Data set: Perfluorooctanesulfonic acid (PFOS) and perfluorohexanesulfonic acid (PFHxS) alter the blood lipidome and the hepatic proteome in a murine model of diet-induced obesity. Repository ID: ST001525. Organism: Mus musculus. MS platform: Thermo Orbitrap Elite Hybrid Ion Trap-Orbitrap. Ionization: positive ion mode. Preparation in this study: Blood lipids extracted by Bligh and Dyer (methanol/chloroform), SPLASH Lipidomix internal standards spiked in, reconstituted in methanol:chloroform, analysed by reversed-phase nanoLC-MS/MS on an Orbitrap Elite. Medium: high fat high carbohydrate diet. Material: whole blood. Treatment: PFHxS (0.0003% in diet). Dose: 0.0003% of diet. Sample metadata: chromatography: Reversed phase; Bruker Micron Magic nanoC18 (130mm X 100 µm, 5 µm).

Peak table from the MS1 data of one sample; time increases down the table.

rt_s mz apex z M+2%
523 1146.325 2.3e3 - -
523 1038.271 2.3e3 - -
523 855.207 2.1e3 - -
523 1000.267 1.4e3 - -
523 776.232 1.3e3 - -
526 434.882 3.5e3 - -
531 430.888 9.9e3 - -
531 432.885 8.0e3 - -
531 428.891 4.6e3 - -
543 850.251 6.0e3 - -
543 998.289 3.3e3 1 -
545 815.214 3.1e3 - -
545 852.250 2.7e3 - -
545 963.251 1.8e3 1 -
545 924.270 1.1e3 - -
549 669.735 1.4e3 - -
551 851.251 3.9e3 - -
554 428.891 4.5e3 - -
554 452.870 2.6e3 - -
554 454.867 2.1e3 - -
554 450.873 1.8e3 - -
556 714.776 1.7e3 - -
556 838.778 1.2e3 - -
556 766.779 1.1e3 - -
559 430.853 1.3e3 - -
560 522.114 1.2e3 - -
567 708.820 1.9e3 - -
569 578.801 1.4e3 - -
572 657.762 1.1e3 - -
574 850.251 4.0e3 1 -
574 998.288 1.9e3 1 -
574 817.211 1.4e3 - -
577 527.804 1.1e3 - -
579 844.795 1.3e3 1 -
590 708.759 1.1e3 - -
592 436.870 1.9e3 - -
593 432.885 5.4e3 - -
593 454.867 1.6e3 - -
596 850.251 4.3e3 1 47
596 1000.287 1.9e3 - -
